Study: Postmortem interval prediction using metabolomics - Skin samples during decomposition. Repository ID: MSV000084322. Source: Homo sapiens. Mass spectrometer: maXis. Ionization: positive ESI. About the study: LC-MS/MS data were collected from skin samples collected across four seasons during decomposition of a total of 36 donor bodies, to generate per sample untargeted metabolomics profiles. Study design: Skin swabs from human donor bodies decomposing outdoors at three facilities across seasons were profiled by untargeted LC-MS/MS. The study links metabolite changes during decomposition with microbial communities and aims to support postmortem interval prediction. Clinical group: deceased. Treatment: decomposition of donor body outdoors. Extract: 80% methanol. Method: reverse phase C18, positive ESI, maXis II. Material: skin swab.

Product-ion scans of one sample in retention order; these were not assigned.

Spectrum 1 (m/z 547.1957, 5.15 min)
[
[337.1035,100]
[337.0656,35]
[338.1078,31]
[233.0616,17]
[545.3361,12]
[338.0833,10]
[220.1905,8]
[321.8896,7]
[545.2784,7]
[234.0763,7]
[385.2206,6]
[338.0421,6]
[509.1358,6]
[371.0659,5]
[514.3920,5]
[359.9457,5]
[365.1372,5]
[109.1009,5]
[322.9373,5]
[511.3655,5]
[544.3896,4]
[106.8625,4]
]

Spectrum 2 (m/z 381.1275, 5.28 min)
[
[381.1234,100]
[343.0802,22]
[311.1238,17]
[266.1259,14]
[227.1192,13]
[313.1977,12]
[343.2358,12]
[379.2039,12]
[285.1219,11]
[340.2214,11]
[269.0740,9]
[377.4147,6]
[379.2561,6]
]

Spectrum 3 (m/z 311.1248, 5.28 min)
[
[311.1227,100]
[142.9436,25]
[143.0707,25]
[173.1064,24]
[295.2063,23]
[139.1022,18]
[249.2154,18]
[153.0926,17]
[217.1108,15]
[185.1174,13]
[259.1415,13]
[309.2276,12]
[291.1746,5]
]

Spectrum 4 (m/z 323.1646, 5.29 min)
[
[323.1645,100]
[176.0831,30]
[191.0888,12]
[321.2095,12]
[147.0740,12]
[193.0912,12]
[201.0690,11]
[269.0870,11]
[172.9442,11]
[293.1001,11]
[267.0933,10]
[265.2493,10]
[157.1314,10]
[186.0815,10]
[204.1137,10]
[173.0999,10]
[321.1191,9]
[151.0685,9]
[176.0641,9]
[295.1353,9]
[179.1513,9]
[230.1159,9]
[194.0618,8]
[240.1051,8]
[268.1301,8]
[223.2425,8]
[239.0794,8]
[263.2449,7]
]

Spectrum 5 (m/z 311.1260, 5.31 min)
[
[137.1040,100]
[293.2118,98]
[223.1374,87]
[215.0914,68]
[91.0545,65]
[142.9373,64]
[149.1213,60]
[235.1971,58]
[278.1918,58]
[213.1748,56]
[309.1628,44]
[277.2149,43]
[295.2316,43]
[195.1320,39]
[149.0565,27]
[295.1864,17]
[306.9861,16]
[309.2297,15]
]

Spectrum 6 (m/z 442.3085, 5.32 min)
[
[442.3060,100]
[107.0847,27]
[233.0712,25]
[440.3098,20]
[399.0461,17]
[295.1559,16]
[169.1275,15]
[213.1530,15]
[102.0519,14]
[159.1128,14]
[199.1318,13]
[299.2599,13]
[338.1067,12]
[375.0702,12]
[135.0800,11]
[211.9276,11]
[323.1185,10]
[417.1091,8]
[129.0795,8]
[363.1845,7]
[363.2477,6]
[388.2171,5]
[386.8638,3]
]

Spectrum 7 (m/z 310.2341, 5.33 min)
[
[291.1968,100]
[293.1993,82]
[227.1546,71]
[217.1618,59]
[229.0725,58]
[293.2664,48]
[273.1759,47]
[255.2381,39]
[213.1159,31]
]

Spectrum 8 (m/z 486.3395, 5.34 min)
[
[337.2134,100]
[188.1079,87]
[389.0759,83]
[350.1142,69]
[337.0283,67]
[416.0606,64]
[379.2161,62]
[365.2778,56]
[354.6680,53]
[441.1024,51]
[445.0703,50]
[275.1964,49]
[402.1856,46]
[163.0571,44]
[311.1383,44]
[484.1206,44]
[219.1068,39]
[430.2557,37]
]

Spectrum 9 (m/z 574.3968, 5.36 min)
[
[365.1350,100]
[261.1026,46]
[337.0956,41]
[337.0763,29]
[365.0805,27]
[415.2191,21]
[338.0977,13]
[327.0259,13]
[217.1061,12]
[137.0255,12]
[463.0467,11]
[177.1026,11]
[401.0829,11]
[537.3148,11]
[275.9502,10]
[363.1931,10]
[557.2121,10]
[273.1935,9]
[373.2307,9]
[514.2480,9]
[559.3242,9]
[557.3106,9]
[233.0337,9]
[246.1286,9]
[413.0643,9]
[199.1294,9]
[364.2499,9]
[233.0803,8]
]

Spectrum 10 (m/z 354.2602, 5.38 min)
[
[354.2550,100]
[241.0254,21]
[240.0182,17]
[209.1195,15]
[331.2312,13]
[113.0554,13]
[352.1667,13]
[181.0860,13]
[296.0763,11]
[295.1273,10]
[112.0804,4]
]

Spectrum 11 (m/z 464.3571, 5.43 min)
[
[226.2144,100]
[464.3556,42]
[227.2176,20]
[282.1938,6]
]

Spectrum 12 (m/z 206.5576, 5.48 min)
[
[105.0335,100]
[161.9948,20]
[182.9624,20]
[181.0264,18]
[111.0826,17]
[160.9915,16]
[189.0960,14]
[197.0067,11]
[178.9996,9]
[191.2397,5]
]

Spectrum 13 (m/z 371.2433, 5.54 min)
[
[371.2438,100]
[97.1016,23]
[227.1227,17]
[149.0588,15]
[308.0185,14]
[163.0732,13]
[263.0660,10]
[319.1079,10]
[215.1187,9]
[332.2252,9]
[301.0107,9]
[125.0956,8]
[205.1235,8]
[111.0488,8]
[347.0508,6]
[125.0887,6]
[245.1341,5]
]

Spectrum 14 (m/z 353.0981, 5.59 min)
[
[233.0761,100]
[353.0952,81]
[234.0810,16]
]

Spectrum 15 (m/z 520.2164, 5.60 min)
[
[184.0734,100]
[149.0582,85]
[498.9917,47]
[267.0532,40]
[293.1034,38]
[323.9838,35]
[461.1132,35]
[265.1293,32]
[349.1233,32]
[359.1522,30]
[146.0751,29]
[507.4619,26]
[163.0725,24]
[498.9533,23]
[365.1387,22]
[398.2495,22]
[337.1196,21]
[261.9944,21]
[454.9170,21]
[269.1436,20]
[479.3224,20]
[386.0423,20]
[427.0060,20]
[431.9454,20]
[503.1968,20]
[227.9361,19]
[305.0112,19]
[485.3013,19]
]

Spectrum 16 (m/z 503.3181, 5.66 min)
[
[503.3144,100]
[171.1195,6]
[163.0736,4]
[133.0916,4]
[183.1222,4]
[500.2594,4]
[284.8578,3]
[83.0435,3]
[219.1120,3]
[283.0304,3]
[474.1539,3]
[149.0587,3]
[280.1521,3]
[291.1990,3]
[335.0745,3]
[500.3204,3]
[175.0989,3]
[359.1799,3]
[467.2583,3]
[223.0388,2]
[379.1001,2]
[467.3497,2]
[483.2172,2]
[386.2805,2]
[128.0703,2]
[325.1365,1]
[117.0811,1]
[233.0692,1]
]

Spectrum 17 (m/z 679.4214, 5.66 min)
[
[365.1344,100]
[679.4209,65]
[337.1039,62]
[366.1345,23]
[338.1095,13]
]

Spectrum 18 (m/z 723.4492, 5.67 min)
[
[723.4451,100]
[337.1154,29]
[401.8978,12]
[409.2202,10]
[551.2598,10]
[203.1381,10]
[427.1175,9]
[579.2176,9]
[227.1297,9]
[635.4006,8]
[265.1464,8]
[96.9190,8]
[339.0247,7]
[706.4020,7]
[379.2858,7]
[407.2487,7]
[451.0281,7]
[296.1498,7]
[514.1092,6]
[266.0637,6]
[227.1904,6]
[499.0291,6]
[355.1201,6]
[316.0961,5]
[336.3922,5]
[575.2958,5]
[721.3885,5]
[435.2216,5]
]

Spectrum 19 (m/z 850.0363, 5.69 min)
[
[808.0070,100]
[807.9651,99]
[850.0312,37]
[809.0366,23]
[317.9279,19]
[675.9941,15]
[228.9133,14]
[808.9894,13]
[809.9779,12]
[229.9215,11]
[411.9420,10]
[231.9606,10]
[282.9939,10]
[337.0929,10]
[543.9515,10]
[339.9259,10]
[428.2740,10]
[460.9699,10]
[808.8572,9]
[563.9636,9]
[675.9069,9]
[318.8659,9]
[245.9293,9]
[441.0570,9]
[486.0657,9]
[342.9700,8]
[267.9931,8]
[390.0816,8]
]

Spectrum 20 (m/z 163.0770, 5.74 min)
[
[163.0742,100]
[105.0298,21]
[160.0719,13]
]

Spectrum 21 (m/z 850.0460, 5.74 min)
[
[807.9948,100]
[850.0492,50]
[809.0176,33]
[808.9680,29]
[675.9715,22]
[807.8866,17]
[317.9403,12]
[695.9911,11]
[308.0917,11]
[524.9211,10]
[667.3688,10]
[808.2091,10]
[225.9390,10]
[320.9178,10]
[489.4983,9]
[592.0277,9]
[329.9686,9]
[341.1671,9]
[535.3099,9]
[831.4712,9]
[245.9441,9]
[308.9760,9]
[695.3148,9]
[437.1099,8]
[246.9171,8]
[405.0231,8]
[432.9265,8]
[518.2594,8]
]

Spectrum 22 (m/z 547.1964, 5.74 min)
[
[337.1065,100]
[338.1101,23]
[233.0821,17]
[341.1989,9]
[248.1874,8]
[545.3312,7]
[338.0734,6]
[113.9639,6]
[234.0711,6]
[530.3994,6]
[200.1786,6]
[529.3726,5]
[467.3128,5]
[217.0205,5]
[345.0517,5]
[441.2950,5]
[450.9712,5]
[321.2179,5]
[511.3671,5]
[327.1823,4]
[307.2843,4]
]

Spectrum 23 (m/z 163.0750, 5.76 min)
[
[163.0765,100]
[163.0451,14]
[163.2702,3]
]

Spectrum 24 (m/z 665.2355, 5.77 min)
[
[351.1190,100]
[337.1001,53]
[338.1076,18]
[352.1219,15]
[337.0301,5]
[338.0612,5]
[349.1672,4]
]

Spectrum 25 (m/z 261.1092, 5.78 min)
[
[93.0625,100]
[185.1058,88]
[259.2600,59]
]

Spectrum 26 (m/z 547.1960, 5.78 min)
[
[337.1065,100]
[233.0767,27]
[338.1108,21]
[184.0699,11]
[337.0440,8]
[204.9305,6]
[148.0565,6]
[405.1398,6]
[428.2098,5]
[296.1846,5]
[233.0312,4]
[340.0802,4]
[393.2105,4]
[293.1143,4]
]

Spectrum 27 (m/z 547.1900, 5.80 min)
[
[337.1021,100]
[233.0775,25]
[338.1075,21]
[184.0774,15]
[337.0268,7]
[227.1941,7]
[192.0703,6]
[475.0775,6]
[333.1437,6]
[259.0789,5]
[336.0960,5]
[366.1348,5]
[234.0681,4]
[291.1825,4]
[545.1813,4]
[347.2090,4]
[407.2545,4]
]

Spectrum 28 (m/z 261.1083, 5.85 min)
[
[261.1081,100]
[126.1082,8]
[259.2901,7]
]

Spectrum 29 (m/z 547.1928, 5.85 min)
[
[337.1045,100]
[338.0999,17]
[233.0743,16]
[365.1269,15]
[338.1227,11]
[261.1100,10]
[233.1067,9]
[336.9819,9]
[178.0997,8]
[227.1615,7]
[227.1342,6]
[245.1410,6]
[91.0550,6]
[183.0727,6]
[184.0718,6]
[89.0628,6]
[300.2397,6]
[527.0069,6]
[261.0509,5]
[227.1825,5]
[471.2449,5]
[271.0864,5]
[303.1231,5]
[505.2389,5]
[262.1146,5]
[501.2838,5]
[207.1174,5]
[177.9485,5]
]

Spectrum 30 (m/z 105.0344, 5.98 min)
[
[105.0347,100]
[105.0049,20]
[105.0558,15]
]

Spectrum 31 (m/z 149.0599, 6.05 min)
[
[149.0568,100]
[105.0346,41]
]

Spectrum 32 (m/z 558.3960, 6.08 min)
[
[558.3978,100]
[337.0856,5]
[207.1283,4]
[253.0122,4]
[277.1993,4]
[329.2115,4]
[374.9760,4]
[242.1309,4]
[445.2527,3]
[105.0304,3]
[275.1493,3]
[246.0295,3]
[185.1171,3]
[503.1072,3]
[446.2863,3]
[450.1335,3]
[555.2339,3]
[255.1543,3]
[215.0464,3]
[543.3669,3]
[222.0894,2]
[460.3028,2]
[209.8734,2]
[291.0923,2]
[397.1615,2]
[125.1008,1]
[252.0920,1]
]

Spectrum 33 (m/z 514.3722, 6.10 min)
[
[514.3661,100]
[512.3823,19]
[496.0790,9]
[340.2930,7]
[178.1314,7]
[173.0687,6]
[124.0782,6]
[165.0913,6]
[490.1148,6]
[512.1245,6]
[272.2236,5]
[365.2360,5]
[233.0747,5]
[313.2925,5]
[341.0764,5]
[247.0666,5]
[325.1584,4]
[324.3013,4]
[255.2523,3]
[163.0779,2]
]

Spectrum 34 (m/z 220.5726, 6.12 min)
[
[197.0082,100]
[163.0791,46]
[105.0308,39]
[178.9992,18]
[160.9949,9]
[212.9828,8]
[144.9419,8]
[163.0518,6]
[164.0826,6]
]

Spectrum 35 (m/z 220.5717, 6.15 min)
[
[105.0309,100]
[197.0100,46]
[215.0047,22]
[106.0372,21]
[122.1018,20]
[196.9775,14]
]

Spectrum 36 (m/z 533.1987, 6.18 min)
[
[362.1268,100]
[163.0750,65]
[503.1355,51]
[105.0337,44]
[399.1099,32]
[521.1408,20]
[504.1416,16]
[363.1168,13]
[522.1448,12]
[381.1044,12]
[121.0658,10]
[177.1079,9]
[319.0488,9]
[215.0205,8]
[523.1475,7]
[163.0370,7]
[133.0867,7]
[164.0768,6]
[227.1941,6]
[503.0657,6]
[165.0822,6]
[291.2279,6]
[296.0885,5]
[99.0814,5]
[265.1643,5]
[196.9896,5]
[507.0758,4]
[221.1455,4]
]

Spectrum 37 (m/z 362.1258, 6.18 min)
[
[163.0754,100]
[105.0338,18]
[164.0785,16]
[243.0987,5]
[362.1220,4]
]

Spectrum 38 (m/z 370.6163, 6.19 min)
[
[105.0344,100]
[163.0772,73]
[219.1874,24]
[106.0325,19]
[354.2588,19]
[368.1491,19]
[105.0112,18]
[253.0070,17]
[354.3343,17]
[164.0744,16]
[329.0974,14]
[353.1654,14]
[212.1947,14]
[167.1338,13]
[306.1843,12]
[299.1583,12]
[226.2172,12]
[295.2484,11]
[353.2236,9]
[271.2332,9]
[320.1846,8]
]

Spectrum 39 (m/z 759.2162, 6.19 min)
[
[435.0844,100]
[436.0899,46]
[399.1078,40]
[437.0882,34]
[759.2261,24]
[133.0818,22]
[381.1063,20]
[177.1118,18]
[131.0644,17]
[365.1301,16]
[417.0762,14]
[291.2350,13]
[319.0455,13]
[333.2045,11]
[175.0879,11]
[309.1824,10]
[661.3792,10]
[211.1307,10]
[299.1833,10]
[276.1256,10]
[317.2361,9]
[263.2296,9]
[232.1086,9]
[447.2312,9]
[217.1264,9]
[237.0945,9]
[182.9706,9]
[417.1565,9]
]

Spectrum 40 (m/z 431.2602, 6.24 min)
[
[227.2012,100]
[227.1765,40]
[431.2659,25]
[228.2055,21]
[177.1155,17]
[89.0618,12]
[133.0885,10]
[309.1976,10]
[229.2046,10]
[85.0953,10]
[295.0583,9]
[131.0804,9]
[184.1723,9]
[259.0849,9]
[183.1724,8]
[107.0716,8]
[428.7487,7]
[415.2361,7]
[175.0989,6]
[261.2031,6]
[99.1085,6]
[211.0294,6]
[95.0769,6]
[283.1684,6]
[322.1071,6]
[351.1407,6]
[263.1566,6]
[354.2340,6]
]

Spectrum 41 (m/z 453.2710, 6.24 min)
[
[227.1953,100]
[121.0659,36]
[133.0893,36]
[228.2002,30]
[209.1120,25]
[175.0941,24]
[187.0571,23]
[263.1366,22]
[161.1033,19]
[230.2159,19]
[443.1269,19]
[337.1017,18]
[248.2428,17]
[410.1660,17]
[177.0988,17]
[227.1638,17]
[392.1535,16]
[365.1374,15]
[408.2093,14]
[89.0587,14]
[451.2767,13]
[295.1515,12]
[387.3286,12]
[335.1474,11]
[405.0336,10]
[356.1383,9]
[291.1857,9]
[451.1578,8]
]

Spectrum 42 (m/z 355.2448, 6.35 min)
[
[355.2431,100]
[331.3111,12]
[332.3164,9]
[349.3182,8]
[251.0496,8]
[331.2701,8]
[119.0871,7]
[95.0879,7]
[167.0761,7]
[297.2756,6]
[121.1045,6]
[353.2002,6]
[111.0810,6]
[241.1048,5]
[317.2460,5]
[123.0085,5]
[297.2423,5]
[133.0894,5]
[353.2763,5]
[177.0899,4]
[249.0687,4]
[123.0918,3]
]

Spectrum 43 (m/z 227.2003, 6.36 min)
[
[227.1983,100]
[226.1322,72]
[226.7482,51]
[226.2466,38]
]

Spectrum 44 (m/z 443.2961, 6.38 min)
[
[443.3001,100]
[233.0632,17]
[119.0854,15]
[181.0980,15]
[290.0699,15]
[86.1009,14]
[162.9483,14]
[315.1655,13]
[124.0255,13]
[99.0407,12]
[326.1519,11]
[239.1343,11]
[152.1152,10]
[163.1043,10]
[169.1207,10]
[234.0762,10]
[285.0702,10]
[237.1832,9]
[407.3051,8]
[359.0714,7]
[408.1648,7]
[228.2049,7]
[299.8281,7]
[390.2022,7]
[298.7497,6]
[215.1545,4]
]

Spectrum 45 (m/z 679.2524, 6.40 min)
[
[365.1328,100]
[337.1040,33]
[366.1387,20]
[338.1096,10]
[365.0415,6]
[367.1331,5]
[677.4090,4]
]

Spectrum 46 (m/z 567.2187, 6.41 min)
[
[565.3066,100]
[227.2020,66]
[228.2076,60]
[189.0519,56]
[163.0884,53]
[221.1091,52]
[507.3326,52]
[312.1971,49]
[251.1119,48]
[141.1107,47]
[565.3605,47]
[441.6566,44]
[419.2243,43]
[199.1627,42]
[216.1332,40]
[347.1204,40]
[253.0862,37]
[338.1275,35]
[356.1121,35]
[564.2516,34]
[523.0527,34]
[229.0608,33]
[565.2508,32]
[271.1469,31]
[559.3703,29]
[347.0973,28]
[365.1841,28]
[549.3005,28]
]

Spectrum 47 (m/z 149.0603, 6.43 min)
[
[149.0580,100]
[105.0344,11]
]

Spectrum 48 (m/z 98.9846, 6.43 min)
[
[98.9827,100]
[99.0520,17]
[98.0754,15]
]

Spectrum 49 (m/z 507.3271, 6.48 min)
[
[507.3268,100]
[227.2028,31]
[337.0948,14]
[371.1005,12]
[210.0815,8]
[233.0661,8]
[333.2542,8]
[286.1506,7]
[289.0038,7]
[471.3840,7]
[267.1598,6]
[449.2362,6]
[481.8237,6]
[505.2714,5]
[315.9940,5]
[355.8432,5]
[505.3412,5]
[438.2156,5]
[490.3732,5]
[207.0657,4]
[421.2293,4]
[376.0296,4]
[465.1983,4]
[147.0890,3]
[373.2581,3]
[354.3686,3]
[121.0654,3]
[133.1034,3]
]

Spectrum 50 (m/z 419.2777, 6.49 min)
[
[419.2779,100]
[163.0770,32]
[164.0769,26]
[232.0929,25]
[371.2131,24]
[179.1737,22]
[88.0402,20]
[163.0518,20]
[370.1781,19]
[269.1277,18]
[157.1289,17]
[226.2145,17]
[227.1956,15]
[186.1472,14]
[313.1914,14]
[105.0341,13]
[363.3056,13]
[375.2432,12]
[377.1959,7]
]

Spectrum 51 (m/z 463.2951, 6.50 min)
[
[463.2993,100]
[227.1964,32]
[456.2447,18]
[250.1043,17]
[185.0833,17]
[425.3516,17]
[233.0950,16]
[406.2337,16]
[412.3034,14]
[283.0728,13]
[228.2052,13]
[359.1378,13]
[357.2413,12]
[377.1938,12]
[343.2348,12]
[231.0555,11]
[293.2014,10]
[282.0201,9]
[457.2393,9]
[460.1762,5]
[233.0691,4]
]
